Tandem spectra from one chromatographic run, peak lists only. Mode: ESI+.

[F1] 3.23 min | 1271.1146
strong (>30%): 350.1167
medium (5-30%): 106.0645 160.0423 192.0454 350.1652 351.1186 352.1161 922.0103
weak (<5%): 322.1326

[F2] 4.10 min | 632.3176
strong (>30%): 184.0738
medium (5-30%): 84.0858 86.0945 110.0723 129.0679 147.1151 151.0371 153.0863 168.0134 172.9995 200.9240 209.0490 209.1122 223.1286 226.1257 241.1364 313.1620 322.1107 473.0901 612.2941 618.3151 632.3159

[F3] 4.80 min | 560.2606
strong (>30%): 184.0729 560.2645
medium (5-30%): 69.0048 118.0016 119.0842 141.0736 160.9998 174.0127 185.0768 200.1329 222.0905 228.9953 249.1441 264.0187 328.1537 335.7665 397.1886 398.8304 456.4545 458.9423 471.2099 502.7958

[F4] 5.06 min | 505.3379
strong (>30%): 505.3375
medium (5-30%): 174.0975 175.1527 181.0738 184.0744 198.8947 203.0626 230.1459 244.0529 253.1290 255.0810 256.9384 289.0727 303.9371 315.0855 331.2202 346.0430 367.2432 369.2840 375.1709 383.2650 403.1135

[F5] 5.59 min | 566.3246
strong (>30%): 104.1058 184.0729 503.2314
medium (5-30%): 107.0424 115.0556 130.0817 164.0714 171.1248 185.0868 197.1103 240.1077 249.1380 252.8289 258.1029 260.0515 266.1874 268.1597 374.1746 405.1678 412.2285 419.0856 563.3918

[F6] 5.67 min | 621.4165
strong (>30%): 621.4194
medium (5-30%): 86.0990 104.1065 105.1116 117.0684 120.0836 131.0842 147.0860 155.0118 168.8387 170.1067 172.1089 181.0790 217.1912 243.2057 257.2219 267.2136 285.2234 296.0697 359.3056 370.8438 377.2217

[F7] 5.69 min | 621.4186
strong (>30%): 621.4195
medium (5-30%): 104.1075 119.0867 121.0638 146.9776 170.1094 184.0792 185.0745 259.0552 267.2064 277.1693 335.1075 355.2441 356.1401 359.2554 388.6658 408.1217 424.3552 481.3056 527.1807 547.2866 600.3756

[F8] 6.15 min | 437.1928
strong (>30%): 437.1932
medium (5-30%): 85.0308 95.0504 119.0838 167.0973 175.0781 184.0728 186.9248 189.1190 195.0726 226.0510 240.0695 243.1377 262.0876 269.1272 285.1285 307.1163 351.2727 362.2661 369.7731 419.1830 435.2015

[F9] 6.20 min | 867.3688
strong (>30%): 453.1674 454.1694
medium (5-30%): 184.0723 437.1891 455.1694 456.1639 457.2496
weak (<5%): 235.1486 312.0724 331.1638 437.1361 455.2281 529.4791 753.2408

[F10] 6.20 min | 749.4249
strong (>30%): 437.1939 438.1955
medium (5-30%): 439.2015

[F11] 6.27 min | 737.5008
strong (>30%): 184.0715 737.5054
medium (5-30%): 171.1142 173.0595 211.1377 214.1175 222.7753 231.0937 292.1154 313.1864 326.2192 335.2178 349.1373 353.0930 369.1929 399.2173 422.3019 429.2151 437.1950 539.7650 698.5579 712.0407

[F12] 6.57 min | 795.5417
strong (>30%): 795.5458
medium (5-30%): 125.0038 184.0719 227.1282 233.1775 283.1215 377.2451 385.2790 394.2823 417.2531 433.2587 440.2336 441.2603 483.2658 503.1826 522.2267 542.3182 673.0000 681.7796 738.3504 748.4366 778.4384

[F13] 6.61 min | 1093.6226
strong (>30%): 568.3398 569.3433
medium (5-30%): 104.1058 184.0726 520.3368 521.3361 531.2472 544.3330 558.6871 566.3173 568.4227 569.4409 570.3387 590.3307 610.3770 736.1691 1088.6725 1089.6887 1090.7025
weak (<5%): 227.1819 494.5833 571.3408

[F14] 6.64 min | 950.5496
strong (>30%): 590.3193 591.3255
medium (5-30%): 86.0954 104.1055 184.0734 220.0659 227.0982 313.2709 446.0878 531.2377 532.2576 542.3186 566.3147 567.2904 568.3351 569.3376 590.4130 590.4441 592.3296 725.1599 872.5229 912.4630

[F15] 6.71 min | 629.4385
strong (>30%): 319.2235 333.2033
medium (5-30%): 184.0727 247.1995 301.2140 302.2175 320.2286 334.2055 335.2115
weak (<5%): 197.1241 213.8530 225.1046 240.2144 296.1247 317.2075 320.3081 322.2698 351.1945 353.2056 367.1899 568.0817 593.2422

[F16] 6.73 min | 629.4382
strong (>30%): 319.2252 333.2017
medium (5-30%): 97.0277 98.9778 104.1053 165.9636 167.0460 184.0711 188.9196 285.1421 301.2151 302.1136 302.2199 320.2169 331.1459 333.2581 334.2128 335.2116 367.1823 420.2827 431.0688 562.5143

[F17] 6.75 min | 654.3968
strong (>30%): 184.0739
medium (5-30%): 104.8510 143.0069 175.1633 185.0813 201.1609 277.1365 288.1645 333.2036 342.2009 343.1922 347.2183 347.2609 356.1743 473.2000 557.1667 615.1906 616.1758 617.1847 618.3716 619.3845 624.7480

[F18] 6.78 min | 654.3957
strong (>30%): 184.0737
medium (5-30%): 90.0935 313.2711 616.1765 618.3708
weak (<5%): 140.0697 157.0444 186.0724 250.1241 275.1964 294.1748 333.2043 343.1857 344.2336 347.2198 348.2208 383.2224 553.2556

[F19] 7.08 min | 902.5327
strong (>30%): 184.0743
medium (5-30%): 76.0451 173.9289 185.0763 186.0751 246.0975 482.3530 496.3353 544.3332 884.5383 885.5173 900.5207 902.5321
weak (<5%): 147.0427 184.0337 213.1472 463.3442 492.1774 555.2734 570.2964 746.9202 770.3089

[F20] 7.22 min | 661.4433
strong (>30%): 184.0754 317.2084 349.2323 365.2082 366.2171 367.2233
medium (5-30%): 130.0862 135.9712 185.0763 231.1422 293.0677 318.2101 349.2117 349.2181 350.2100 351.2914 365.1362 365.2555 368.2246 475.2891 477.3182 601.3148

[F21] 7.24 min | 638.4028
strong (>30%): 184.0735 317.2077
medium (5-30%): 86.1028 104.1073 125.0039 185.1165 186.0725 201.1156 277.2187 309.1437 310.2806 318.2075 319.2204 325.2138 341.2073 343.2229 344.3102 349.2344 350.2392 471.3925 495.3755 635.2703

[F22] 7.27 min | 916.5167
strong (>30%): 184.0741
medium (5-30%): 97.0923 114.0705 254.0281 301.1745 304.1521 353.9866 435.6828 467.1596 479.3237 578.7681 623.3068 624.3210 697.7391 747.7573 860.7438 878.5445 882.5301 901.5048 912.5081 914.4999 916.5169

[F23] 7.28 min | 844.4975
strong (>30%): 184.0735
medium (5-30%): 95.0911 123.0425 133.0526 173.0963 181.1220 186.0697 215.1573 242.2892 252.0865 253.1165 298.1464 313.2730 366.2155 393.2805 421.3143 450.3006 500.2987 512.2855 826.5335 828.5019 844.5040

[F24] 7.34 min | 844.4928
strong (>30%): 184.0743
medium (5-30%): 123.1174 138.1190 185.0745 248.0533 265.2798 286.1530 313.2721 314.2778 345.1373 353.1751 425.4040 538.3942 546.3483 547.3524 651.4542 665.4506 670.4390 683.4483 703.4788 826.4598 830.5121

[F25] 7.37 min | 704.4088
strong (>30%): 184.0738
medium (5-30%): 95.0910 104.1153 125.1304 172.0619 184.0064 184.1058 263.2987 291.2374 298.9497 313.1089 328.2903 349.2406 361.1769 362.0766 409.3029 478.3373 517.3815 521.3411 563.1785 563.4191 645.3339

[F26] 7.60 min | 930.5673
strong (>30%): 184.0742 928.5490 930.5684
medium (5-30%): 64.0969 104.1057 156.9695 185.0839 245.0569 256.1010 413.3467 415.2484 442.3214 524.4321 567.2999 582.3455 632.3923 718.4095 743.4579 913.5502 926.5252 927.5402 928.6416

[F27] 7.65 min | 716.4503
strong (>30%): 184.0730
medium (5-30%): 93.9643 165.0582 175.1474 185.0756 267.2748 274.9565 294.3144 313.2761 357.0261 368.2190 394.3019 399.2538 423.3240 559.3879 572.9482 575.3965 578.2897 659.3577 698.4463 699.4552 716.4562

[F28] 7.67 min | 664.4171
strong (>30%): 184.0738
medium (5-30%): 117.0921 124.9985 141.0806 147.1149 185.0723 213.1819 246.1285 293.2169 343.2152 347.2185 363.1858 367.2230 465.1077 465.2389 478.3197 495.2423 521.3864 602.3315 660.3940 662.4297 664.4228

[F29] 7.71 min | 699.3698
strong (>30%): 184.0740 375.2505 439.3428
medium (5-30%): 99.0461 100.9932 133.0846 161.0931 179.2034 182.1962 186.0773 210.1943 330.0865 347.2244 348.2245 376.2521 439.4413 440.3458 555.3393 556.3487 559.3077 604.4200 695.4510

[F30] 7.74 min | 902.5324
strong (>30%): 184.0730
medium (5-30%): 47.9442 86.0991 116.0662 151.0419 180.1014 321.2300 387.1836 389.2029 389.2656 419.3090 571.2982 645.4359 728.4772 807.9990 845.5024 864.5440 865.4853 884.5334 899.6060 900.5323 902.5273

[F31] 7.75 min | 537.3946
strong (>30%): 537.3926
medium (5-30%): 92.0160 104.1053 150.1029 166.0608 175.1527 181.0604 184.0735 191.1446 195.0032 195.0559 195.9982 234.0951 242.2866 265.0825 295.2633 299.1460 352.2234 369.2068 421.0205 501.3172 520.3615

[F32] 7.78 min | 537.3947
strong (>30%): 537.3934
medium (5-30%): 111.0776 140.0602 140.0907 184.0734 193.0814 195.0035 200.0626 207.0533 282.2791 295.1914 311.2549 321.2371 324.1939 325.1502 343.2161 361.2640 415.2362 443.2542 458.1846 481.1529 521.2004

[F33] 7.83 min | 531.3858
strong (>30%): 143.0134 531.3855
medium (5-30%): 87.0274 89.0083 110.0346 115.0207 151.0076 156.0468 181.0334 184.0791 191.0729 219.0054 221.0872 240.0970 242.9329 246.9523 284.1422 339.2940 341.2992 436.5331 461.1974 507.3565

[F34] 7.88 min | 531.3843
strong (>30%): 89.0060 143.0158 531.3840
medium (5-30%): 117.0877 120.0247 125.1281 136.9323 140.0694 145.0151 161.0292 213.1381 226.0327 242.0784 242.2792 260.1406 285.0508 296.0831 321.2402 325.1318 341.3033 347.2118 482.2953

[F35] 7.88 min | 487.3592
strong (>30%): 487.3591
medium (5-30%): 86.1008 87.0459 118.0857 124.0874 133.0707 136.1194 140.0647 142.9495 143.0588 176.2089 187.0060 212.9408 223.1490 267.9149 292.1660 325.3362 336.2762 347.2229 431.2784 439.2741 442.1953

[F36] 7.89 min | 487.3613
strong (>30%): 487.3564
medium (5-30%): 116.9846 140.0718 165.0580 171.0179 173.1431 184.0729 198.9646 207.0961 207.1790 209.1120 216.1876 243.1127 262.0326 272.0928 280.0824 281.1146 287.0312 356.8718 398.3222 406.1681 448.7365

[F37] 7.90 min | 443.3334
strong (>30%): 443.3325
medium (5-30%): 120.0836 121.0659 132.0980 164.9151 167.0843 173.1327 176.1510 184.0726 186.0777 191.0235 201.0449 226.2182 228.9741 240.1063 270.2401 273.0478 285.2290 331.1780 385.2948 424.9817 428.1676

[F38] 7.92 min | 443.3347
strong (>30%): 443.3351
medium (5-30%): 86.0954 111.1154 118.0859 121.0966 159.0384 179.1130 183.0842 184.0415 184.0709 230.9487 231.2086 256.8905 301.2122 303.1923 306.1381 314.2850 323.1246 325.0964 345.3369 399.2484 401.0447

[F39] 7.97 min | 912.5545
strong (>30%): 184.0745 910.5300
medium (5-30%): 107.0875 173.1250 185.0793 328.2906 401.2646 427.2717 524.3737 537.3956 548.3242 552.5402 616.1968 801.4805 876.5029 877.5390 896.5723 897.5850 898.5798 908.5244 909.5085 912.5665

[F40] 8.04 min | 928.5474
strong (>30%): 184.0738
medium (5-30%): 86.1009 141.0948 185.0776 189.8496 423.4099 513.1044 526.2364 537.3948 538.3928 577.3196 599.3144 634.4486 646.4767 650.8205 773.0697 828.4883 914.5781 925.5137 926.4948 926.5471 928.5577

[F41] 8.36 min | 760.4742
strong (>30%): 184.0743
medium (5-30%): 45.0746 49.9158 124.9988 164.9254 175.1132 176.9144 185.0784 242.2871 265.2540 267.2553 284.1720 337.2715 344.1411 361.2376 380.0456 383.3194 454.2572 579.5284 614.8547 758.4437 760.4738

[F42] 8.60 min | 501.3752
strong (>30%): 501.3759
medium (5-30%): 87.0442 151.1421 162.0457 200.8590 203.0257 209.1121 228.0967 255.1189 307.2973 312.1038 313.2708 315.0995 356.0463 383.1870 384.1954 399.2354 401.4467 441.2099 457.2829 490.3134 498.2817

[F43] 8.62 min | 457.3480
strong (>30%): 457.3482
medium (5-30%): 120.1011 124.0765 135.1195 137.1279 149.1375 161.1284 175.9243 176.0693 188.0979 193.0841 211.0944 212.1731 233.2290 273.2220 305.0365 311.1388 321.2620 335.2494 338.2040 339.2796 455.1727

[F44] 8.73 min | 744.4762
strong (>30%): 184.0728 744.4756
medium (5-30%): 117.0727 126.0259 164.0152 182.9401 185.0750 186.9056 274.1427 279.2712 289.0960 311.1492 313.2812 339.2905 346.2054 419.2273 488.1632 509.0775 524.3726 560.1870 585.4866 605.5424

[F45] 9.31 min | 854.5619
strong (>30%): 184.0723
medium (5-30%): 93.9372 125.0005 184.1017 185.0783 225.1400 237.1123 342.7776 353.1150 429.3321 551.0218 567.3229 568.8152 592.5103 597.4609 652.7277 654.5013 669.4711 671.4785 696.4138 823.6797 852.5312

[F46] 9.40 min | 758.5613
strong (>30%): 184.0752
medium (5-30%): 104.1053 109.1026 185.0768 186.1673 189.0944 232.1315 245.0975 255.2112 284.9843 287.1764 304.2213 306.7855 337.2763 393.1503 413.4116 431.2998 443.2502 505.9925 531.2554 741.5840 756.5818

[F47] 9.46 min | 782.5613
strong (>30%): 184.0732
medium (5-30%): 76.1039 81.0334 121.1053 146.0848 178.1220 186.0858 199.1413 225.1670 229.1185 291.9659 342.3069 353.1564 419.3128 455.0835 460.3143 595.4612 599.4794 725.5557 725.9573 779.0997 782.5576

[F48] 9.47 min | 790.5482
strong (>30%): 184.0741
medium (5-30%): 135.1148 184.1143 185.0751 195.2057 325.9678 403.1730 434.2934 605.4684 651.5241 786.4576 788.5455
weak (<5%): 115.0704 124.0897 124.9948 143.0090 297.9951 456.3311 557.3114 649.5141 652.6013 747.4140

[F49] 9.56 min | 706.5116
strong (>30%): 184.0727
medium (5-30%): 117.0891 173.0778 175.1329 189.0779 204.1677 233.1748 243.1251 315.3006 327.2503 349.2524 354.9705 366.3292 399.9664 537.3753 591.9545 627.3782 659.0920 703.4891 703.5343 703.5791 704.5686

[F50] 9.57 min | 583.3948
strong (>30%): 215.1037 263.1232
medium (5-30%): 103.0795 195.0992 209.0920 215.1379 216.1098 217.1052 221.1228 242.2984 249.2256 261.1152 264.1705 265.1302 301.1403 307.2486 329.1683 335.2210 397.2520 504.3303 551.3212
weak (<5%): 246.1223

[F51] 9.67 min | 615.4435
strong (>30%): 615.4428
medium (5-30%): 125.0794 177.0493 183.0209 198.0825 231.1451 233.0803 277.2057 279.1884 281.1648 305.1754 351.2876 361.1772 389.3441 417.3372 433.3538 490.0011 579.4135 611.8850 613.3868 613.4323 613.5197

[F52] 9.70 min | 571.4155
strong (>30%): 571.4170
medium (5-30%): 129.9615 165.1118 215.1251 228.1899 235.1272 247.1307 261.2226 265.1828 267.1740 300.7881 344.7683 345.2704 385.1897 407.1745 413.2821 527.5231 553.5452 555.3987 566.9828 569.3145 569.3873

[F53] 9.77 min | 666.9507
strong (>30%): 87.0446 200.1203 203.1253 245.1128 258.1605 264.2673 319.2107 397.2439 475.2887 495.2580 533.3232 551.3297 607.4028 663.4614 664.4791
medium (5-30%): 117.0933 139.1183 213.1122 229.1413 233.1753 284.8062 632.9220

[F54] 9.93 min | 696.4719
strong (>30%): 87.0445 145.0918 157.1289 175.1348 175.1920 185.0757 190.9054 200.1225 201.1267 203.1268 215.1454 233.1712 242.2828 259.1607 261.1671 284.7089 400.7340 417.2354 475.3724 663.4598 693.4529 694.4415

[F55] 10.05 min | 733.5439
strong (>30%): 184.0719 733.5427
medium (5-30%): 117.1115 125.0727 129.1244 141.0476 186.1321 231.0243 233.1684 283.2653 301.1434 324.1475 336.1310 350.2601 391.0169 463.2194 533.3328 543.3550 551.3371 563.2545 592.2645 689.4403

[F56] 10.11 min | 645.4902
strong (>30%): 645.4897
medium (5-30%): 99.0410 125.0949 145.0799 157.0840 233.0864 261.1165 283.2518 319.1562 366.8850 385.1741 407.1624 423.8312 481.3186 563.3534 581.2762 593.2274 599.5040 610.7851 615.4364 623.9377 643.4561

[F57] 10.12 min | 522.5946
strong (>30%): 522.5930
medium (5-30%): 105.1177 107.9656 108.0606 123.0490 124.0898 154.0568 155.0453 184.0874 218.1181 243.2833 270.3154 284.8163 297.1311 318.8793 355.1767 358.1649 381.3326 405.1594 477.2801 481.2750 504.5044

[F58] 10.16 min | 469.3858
strong (>30%): 469.3867
medium (5-30%): 123.1131 125.0973 151.0787 162.0332 181.1568 184.9029 191.7745 195.0810 200.9240 210.9935 217.0890 254.2436 264.1352 324.0259 368.9328 369.3453 369.8383 389.3757 467.2928 467.3467 467.4452

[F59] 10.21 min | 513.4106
strong (>30%): 513.4092
medium (5-30%): 93.0703 109.1045 125.0904 169.1565 187.1121 190.8998 219.2054 241.0836 262.1580 270.0602 283.2637 307.1193 328.2037 350.1331 371.1653 377.2523 381.8000 426.7043 426.7996 456.4285 467.3736

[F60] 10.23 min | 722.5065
strong (>30%): 685.4338
medium (5-30%): 87.0440 118.0837 121.1600 175.1334 184.0752 197.0821 200.1244 203.1243 236.9748 436.2842 494.3712 495.2635 551.3241 552.3355 607.3828 608.3928 663.4466 664.4500 665.4615 686.4363 719.5474

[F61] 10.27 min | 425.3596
strong (>30%): 425.3579
medium (5-30%): 136.1241 158.1022 162.0532 168.8620 173.0778 182.8918 184.8876 233.2229 237.1156 277.1394 303.2995 319.1206 324.3219 338.3502 343.1313 357.1611 368.3790 370.3847 378.4157 387.2405 423.2312

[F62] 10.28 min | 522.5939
strong (>30%): 522.5942
medium (5-30%): 110.9143 132.1095 139.1113 168.9214 200.1694 259.1255 270.3218 280.1157 285.3130 286.2640 298.3418 305.1649 342.1967 353.3171 361.3432 373.1635 381.3253 397.1370 439.0163 447.3102 462.5562

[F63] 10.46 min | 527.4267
strong (>30%): 527.4288
medium (5-30%): 80.9475 132.9905 184.8945 190.9013 191.0674 191.9064 203.0510 209.0832 215.1045 240.0847 241.2164 245.0785 250.0043 315.0851 329.3139 357.1421 471.3746 473.4917 501.8197 507.4058 525.2952

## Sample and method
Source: Mus musculus
MS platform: maXis
Preparation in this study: Tissue and swab extracts in ethanol-water (9:1) or methanol-water (1:1) with sulfa drug internal standards; reverse phase C18 LC-MS, ESI positive, maXis impact HD QTOF.
Health: healthy
Extract: ethanol-water (9:1)
Genotype: germ free
Method: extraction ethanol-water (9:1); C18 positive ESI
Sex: female
Project: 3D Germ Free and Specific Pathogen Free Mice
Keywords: mouse
